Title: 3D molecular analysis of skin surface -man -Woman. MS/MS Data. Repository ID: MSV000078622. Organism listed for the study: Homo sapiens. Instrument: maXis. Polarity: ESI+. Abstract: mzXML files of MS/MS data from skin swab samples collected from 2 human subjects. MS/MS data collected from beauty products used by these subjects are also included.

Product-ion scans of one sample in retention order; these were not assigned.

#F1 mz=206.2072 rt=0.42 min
TALL, over 20%: 111.0929 / 115.0303 / 115.0474 / 116.0570 / 120.0806 / 129.1152 / 130.1114 / 135.0232 / 141.0474 / 142.1255 / 142.9919 / 147.0389 / 158.1272 / 160.0698 / 160.1328 / 162.9679 / 165.8868 / 166.0872 / 187.0420 / 188.1294 / 191.0665 / 191.1160

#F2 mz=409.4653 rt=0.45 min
TALL, over 20%: 109.0990 / 116.0463 / 140.1013 / 142.1199 / 152.9286 / 159.8207 / 159.8685 / 160.1315 / 166.0898 / 197.9317 / 213.1222 / 215.2685 / 218.1714 / 219.1306 / 220.1686 / 227.0897 / 233.0838 / 244.0862 / 247.1391 / 251.0395 / 258.0872 / 262.1146 / 269.0147 / 275.0962 / 276.2130 / 281.2022 / 298.9791 / 313.0229 / 320.0892 / 323.2081 / 330.9957 / 349.0127 / 384.0966 / 392.1247 / 405.7160 / 407.2927

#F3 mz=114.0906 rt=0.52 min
TALL, over 20%: 87.0256

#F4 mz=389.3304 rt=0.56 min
MEDIUM, 5 to 20%: 123.0933 / 243.1270
TALL, over 20%: 84.0389 / 121.0860 / 160.1256 / 161.0863 / 168.0572 / 181.0712 / 199.0675 / 230.1107 / 237.0717 / 240.0919 / 242.1507 / 243.1488 / 257.1105 / 258.1054 / 259.1117 / 260.1570 / 302.9876 / 315.8817 / 316.0903 / 330.2040 / 331.0797 / 337.0331 / 341.1147 / 347.0275 / 354.1581 / 355.1703 / 356.0032 / 370.9299 / 371.0181 / 371.1866 / 371.7620 / 372.1711 / 387.1530 / 387.2392

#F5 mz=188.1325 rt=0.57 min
MEDIUM, 5 to 20%: 83.0766 / 90.0436 / 101.1239 / 114.0126 / 115.0464 / 116.1450 / 117.0574 / 119.0233 / 125.0562 / 128.0475 / 128.9498 / 131.0848 / 132.0525 / 137.0634 / 142.1557 / 143.0740 / 145.9276 / 147.0029 / 147.0608 / 147.9719 / 149.9585 / 163.9322 / 166.0972 / 169.0853 / 169.1241 / 171.0952 / 171.1105 / 171.1381 / 175.0203 / 186.0665 / 186.1072
TALL, over 20%: 114.0487 / 118.0649 / 133.0261 / 144.0777 / 146.0591

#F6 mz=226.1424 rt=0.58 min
TALL, over 20%: 103.9691 / 116.0638 / 120.0742 / 121.0815 / 133.0514 / 137.1076 / 154.0455 / 155.0523 / 160.1279 / 177.0955 / 180.0576 / 181.0362 / 182.9690 / 184.0526 / 184.9201 / 185.8548 / 191.0337 / 199.0083 / 211.0101 / 211.0939 / 224.1162

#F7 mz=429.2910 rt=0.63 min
SHORT, up to 5%: 223.1133
MEDIUM, 5 to 20%: 210.0053 / 225.8561 / 227.0778
TALL, over 20%: 112.9844 / 115.9413 / 141.0877 / 175.9322 / 182.9124 / 191.0199 / 197.9542 / 205.0920 / 207.2548 / 225.1121 / 226.0685 / 226.8620 / 227.0569 / 227.1318 / 242.0482 / 315.0719 / 331.0394 / 334.0911 / 335.0119 / 336.0142 / 337.0060 / 337.9940 / 338.9678 / 355.0131 / 368.9852 / 379.6913

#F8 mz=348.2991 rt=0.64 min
TALL, over 20%: 112.0978 / 118.0787 / 120.0872 / 138.0692 / 142.1248 / 154.0455 / 156.9834 / 160.1319 / 169.9869 / 184.9904 / 186.0936 / 188.0667 / 190.0585 / 218.1069 / 218.1729 / 230.1254 / 251.0964 / 258.0139 / 268.1313 / 279.0378 / 302.0190 / 303.0149 / 313.2697 / 330.1783 / 331.3182 / 335.0264 / 346.0085

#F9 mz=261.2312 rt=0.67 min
MEDIUM, 5 to 20%: 203.9883
TALL, over 20%: 86.8717 / 111.0136 / 114.0553 / 130.0800 / 130.9985 / 132.0962 / 149.0076 / 152.1034 / 163.8510 / 177.9469 / 179.0553 / 188.1681 / 192.0364 / 197.1269 / 198.1103 / 204.0650 / 204.0882 / 204.1219 / 204.1759 / 213.0067 / 220.0776 / 227.1293 / 232.0013 / 232.9326 / 241.1766 / 243.1366 / 244.1025 / 252.2492 / 259.0287

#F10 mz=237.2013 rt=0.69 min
TALL, over 20%: 113.9597 / 115.9545 / 116.9616 / 131.0008 / 151.0965 / 164.9762 / 166.0854 / 167.0915 / 174.9259 / 176.0514 / 177.1112 / 179.0954 / 186.7923 / 203.0969 / 218.0986 / 222.0363 / 222.1074 / 235.1091 / 235.1640

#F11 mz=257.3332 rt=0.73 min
MEDIUM, 5 to 20%: 134.0862 / 193.1821 / 210.0803 / 218.9659 / 237.1511 / 239.1839 / 239.2178
TALL, over 20%: 133.0858 / 133.9733 / 140.9270 / 143.1015 / 187.9413 / 195.1118 / 210.0111 / 219.0041 / 239.0947 / 239.1485 / 240.1451 / 255.0882 / 255.2026

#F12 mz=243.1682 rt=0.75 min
MEDIUM, 5 to 20%: 181.0416 / 220.8012
TALL, over 20%: 118.0809 / 122.0315 / 123.0359 / 155.0623 / 171.1226 / 178.9673 / 183.0975 / 185.0988 / 223.2028 / 241.1113 / 241.1515

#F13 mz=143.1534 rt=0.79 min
MEDIUM, 5 to 20%: 102.9269
TALL, over 20%: 81.0094 / 81.8678 / 97.1087 / 99.0398 / 103.0198 / 107.0823 / 109.0224 / 109.0369 / 111.9632 / 112.0284 / 115.0583 / 115.9629 / 123.9669 / 125.0942 / 126.9579 / 127.0745 / 134.9379 / 141.0571 / 141.1280

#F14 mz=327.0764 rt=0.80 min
MEDIUM, 5 to 20%: 148.9904 / 151.1428 / 190.9981 / 195.1092 / 226.9942 / 228.2671 / 229.0103 / 229.0374 / 239.0058 / 262.0153 / 268.2783 / 269.0284 / 284.2643 / 285.9879 / 290.1723
TALL, over 20%: 111.9568 / 131.0098 / 135.9685 / 142.9469 / 177.1645 / 209.0695 / 209.9912 / 237.0380 / 250.7186 / 256.0874 / 266.8852 / 267.2741 / 274.1933 / 283.2654 / 285.2841 / 286.2908 / 289.0481 / 291.0814 / 296.0453 / 300.0541

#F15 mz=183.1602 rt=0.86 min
MEDIUM, 5 to 20%: 178.1217
TALL, over 20%: 105.0717 / 120.1069 / 121.0552 / 121.9699 / 124.0499 / 125.0561 / 127.1103 / 133.0330 / 136.0333 / 136.0707 / 138.0412 / 138.1197 / 141.9558 / 142.0300 / 144.9953 / 145.1487 / 154.8987 / 159.9632 / 165.0824 / 166.0869 / 167.0526 / 181.0726 / 181.0951 / 181.1649

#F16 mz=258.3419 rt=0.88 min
TALL, over 20%: 125.0903 / 127.8899 / 132.0983 / 140.9129 / 177.1617 / 181.1353 / 195.1423 / 196.9561 / 221.0229 / 239.1470 / 240.1605 / 243.8596 / 244.1151

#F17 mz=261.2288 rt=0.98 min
MEDIUM, 5 to 20%: 258.8776
TALL, over 20%: 113.0521 / 122.0050 / 130.9890 / 132.0959 / 140.1744 / 152.1128 / 152.1938 / 164.9221 / 184.2172 / 198.1077 / 199.1121 / 208.1380 / 211.9272 / 214.0907 / 216.1219 / 219.8854 / 227.1618 / 232.2705 / 243.1298 / 244.0894 / 244.1205 / 245.9489 / 246.0893 / 246.1549 / 250.9324 / 254.8784 / 255.0627 / 259.0633 / 259.2671

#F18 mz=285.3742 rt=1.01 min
TALL, over 20%: 103.0742 / 112.0220 / 131.0939 / 153.1281 / 164.9758 / 173.0855 / 173.1562 / 175.9639 / 187.0203 / 194.0487 / 195.0561 / 199.0111 / 223.9910 / 226.0685 / 229.1673 / 230.2160 / 240.0433 / 240.1882 / 243.9434 / 247.1612 / 251.0050 / 262.9596 / 279.7596 / 283.1344

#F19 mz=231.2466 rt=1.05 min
TALL, over 20%: 115.0357 / 118.0808 / 130.0003 / 170.0880 / 183.1045 / 185.1122 / 191.9588 / 200.0201 / 213.9190 / 229.0159 / 229.1137 / 229.1575

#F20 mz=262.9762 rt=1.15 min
MEDIUM, 5 to 20%: 113.8576 / 142.0443 / 143.0706 / 169.0569 / 198.1084 / 221.0911
TALL, over 20%: 124.8768 / 132.1011 / 142.9361 / 168.9715 / 209.9536 / 220.0981 / 228.9770 / 244.1182 / 261.0691 / 261.1419

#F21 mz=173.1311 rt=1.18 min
MEDIUM, 5 to 20%: 135.8756
TALL, over 20%: 110.0031 / 112.9506 / 114.0866 / 114.1019 / 115.0305 / 128.9814 / 131.9954 / 134.0079 / 138.1114 / 141.0830 / 153.1085 / 157.9999 / 159.1023

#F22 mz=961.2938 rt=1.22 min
MEDIUM, 5 to 20%: 660.6689
TALL, over 20%: 134.0147 / 586.8488 / 618.9502 / 630.6182 / 743.8671 / 762.7134 / 842.3495 / 844.3951 / 866.3868 / 895.8292 / 907.0427 / 914.1760 / 921.9594

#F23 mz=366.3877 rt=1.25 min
MEDIUM, 5 to 20%: 96.9243 / 160.8792 / 246.2643
TALL, over 20%: 131.0005 / 131.0734 / 137.9641 / 160.1301 / 167.9565 / 232.1491 / 232.1827 / 234.1577 / 237.9454 / 239.0917 / 250.1609 / 255.8706 / 293.1897 / 323.1692

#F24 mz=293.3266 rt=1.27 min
MEDIUM, 5 to 20%: 90.0474 / 101.8718 / 102.0868 / 113.8831 / 118.0529 / 120.0765 / 142.1209 / 143.1254 / 147.8535 / 160.0601 / 182.0793 / 187.9087 / 192.0087 / 199.0927 / 210.9062 / 217.9896 / 258.9388 / 259.0476 / 273.2221 / 274.2163 / 282.7766 / 290.2197 / 291.2240
TALL, over 20%: 160.1301 / 161.1329 / 241.1948 / 280.2660

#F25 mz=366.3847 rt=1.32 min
MEDIUM, 5 to 20%: 188.0671 / 234.7704
TALL, over 20%: 130.9757 / 142.1203 / 151.9929 / 160.1295 / 181.0820 / 191.0175 / 199.8179 / 227.2222 / 232.1535 / 233.1664 / 237.9519 / 265.0680 / 275.1266 / 276.0284 / 322.9694 / 323.2197

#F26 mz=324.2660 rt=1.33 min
MEDIUM, 5 to 20%: 228.0178
TALL, over 20%: 95.0801 / 136.9844 / 142.9827 / 167.1377 / 174.0243 / 229.0254 / 231.0172 / 265.0608 / 265.1425 / 267.2661 / 278.0918 / 285.2773 / 288.0714 / 322.2331

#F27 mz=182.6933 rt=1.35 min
SHORT, up to 5%: 159.9570
MEDIUM, 5 to 20%: 113.9575 / 167.1094 / 181.1489
TALL, over 20%: 81.9975 / 97.9701 / 100.9281 / 102.8846 / 116.9572 / 120.9416 / 124.0866 / 139.9628 / 140.9650 / 141.9535 / 142.9637 / 143.9575 / 153.0570 / 155.0600 / 156.0750 / 163.0725 / 167.0631 / 172.9785 / 181.0780

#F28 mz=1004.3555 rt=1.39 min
SHORT, up to 5%: 709.8323 / 943.3808
MEDIUM, 5 to 20%: 536.9174 / 555.7388 / 612.6158 / 678.7486 / 847.6661 / 914.5441 / 943.9248
TALL, over 20%: 315.0685 / 411.1252 / 475.8566 / 558.7120 / 636.0270 / 774.9404 / 794.8975 / 819.4030 / 825.2001 / 828.9369 / 854.7311 / 860.8093 / 887.8320 / 943.9706 / 944.0186 / 944.0715 / 944.9785 / 949.3796 / 1001.9876

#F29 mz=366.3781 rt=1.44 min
MEDIUM, 5 to 20%: 145.0267 / 184.1041
TALL, over 20%: 98.0936 / 112.9930 / 118.9389 / 160.1294 / 171.0577 / 213.1082 / 232.1551 / 276.9018 / 332.1487

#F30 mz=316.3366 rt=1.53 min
TALL, over 20%: 125.0881 / 136.9632 / 149.0583 / 198.9859 / 221.0289 / 223.0896 / 254.8976 / 256.2579 / 260.1086 / 270.1226 / 297.1278

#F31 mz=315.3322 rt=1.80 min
MEDIUM, 5 to 20%: 110.9778
TALL, over 20%: 134.9980 / 136.8213 / 177.0029 / 221.0290 / 257.1296 / 268.1739 / 299.2549 / 313.1714 / 313.2594

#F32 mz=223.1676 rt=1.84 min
TALL, over 20%: 87.0107 / 97.9673 / 139.9617 / 148.9975 / 149.1287 / 162.0928 / 176.9975 / 177.0186 / 183.0066 / 192.0994 / 206.1277 / 207.0945 / 207.1489 / 221.0798 / 221.2211

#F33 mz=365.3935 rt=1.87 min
MEDIUM, 5 to 20%: 305.2186
TALL, over 20%: 102.0908 / 131.0644 / 141.0972 / 142.1178 / 159.0296 / 160.1305 / 161.9815 / 201.0770 / 213.1138 / 221.0586 / 232.1526 / 254.1200 / 303.0463 / 304.9475 / 309.1594 / 309.9156 / 321.1087 / 342.0818 / 363.0508

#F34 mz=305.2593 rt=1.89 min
MEDIUM, 5 to 20%: 301.7834
TALL, over 20%: 130.9961 / 135.0212 / 151.0107 / 165.0655 / 181.1569 / 211.0045 / 213.0588 / 217.0799 / 223.0483 / 246.1178 / 265.1410 / 267.2103 / 271.2097 / 287.1978 / 289.0718 / 303.2820

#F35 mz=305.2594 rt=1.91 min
TALL, over 20%: 111.0490 / 160.1279 / 165.9100 / 170.9768 / 182.0764 / 183.0766 / 223.0510 / 228.2157 / 228.9859 / 239.0240 / 243.2230 / 254.1294 / 260.1438 / 261.9474 / 273.0541 / 286.2703 / 287.1328 / 290.1110

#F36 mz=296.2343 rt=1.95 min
MEDIUM, 5 to 20%: 130.0503 / 142.0656 / 146.9691 / 167.0839 / 203.0824 / 207.0000 / 216.8804 / 232.0978 / 233.0932 / 239.2178 / 244.9515 / 258.0204 / 261.1815 / 292.0801 / 294.1786 / 294.2424
TALL, over 20%: 103.0505 / 120.0764 / 136.0784 / 149.0577 / 157.0857 / 161.1358 / 166.0886 / 186.0936 / 235.0873 / 249.0721 / 257.2476 / 258.2433 / 270.8196 / 278.1065 / 279.1074

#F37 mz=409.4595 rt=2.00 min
MEDIUM, 5 to 20%: 320.0790 / 394.4101
TALL, over 20%: 119.0495 / 145.0529 / 160.1331 / 166.9704 / 193.9989 / 202.1761 / 209.9565 / 212.0984 / 218.1776 / 220.2281 / 223.0853 / 223.9287 / 239.0272 / 244.8893 / 247.0113 / 248.2043 / 258.0781 / 262.8953 / 276.0017 / 276.2124 / 289.0581 / 303.0429 / 315.9841 / 347.1757 / 351.0087 / 406.3141 / 407.2010 / 407.3094

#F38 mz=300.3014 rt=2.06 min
MEDIUM, 5 to 20%: 122.9566 / 216.1956
TALL, over 20%: 104.0504 / 115.9395 / 118.1027 / 133.0909 / 137.0576 / 139.0298 / 142.0397 / 144.9836 / 148.9930 / 149.0100 / 151.1454 / 152.0568 / 160.0275 / 177.1089 / 182.9101 / 183.1066 / 219.0959 / 221.2394 / 223.0485 / 229.1129 / 237.0627 / 238.2191 / 239.2361 / 257.2384 / 258.2479 / 260.1925 / 276.2600 / 283.1729 / 284.1706 / 284.1974 / 285.1005 / 285.1845 / 285.2779 / 286.1396

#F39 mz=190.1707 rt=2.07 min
TALL, over 20%: 98.9488 / 135.0074 / 144.0993 / 144.9548 / 149.9630 / 150.9424 / 161.1269 / 172.0951 / 178.9659 / 188.0753

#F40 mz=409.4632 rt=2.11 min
TALL, over 20%: 123.9779 / 130.0389 / 136.0751 / 142.1248 / 147.0753 / 159.0892 / 184.0769 / 189.0340 / 195.0673 / 202.9916 / 213.0847 / 218.1805 / 220.1482 / 250.8696 / 267.0475 / 276.2165 / 308.9984 / 318.3120 / 320.1090 / 321.1284 / 322.1291 / 341.1842 / 346.1418 / 348.2478 / 349.1841 / 371.1979 / 393.1266 / 395.9565 / 399.2735 / 402.6962 / 407.1968 / 407.2972
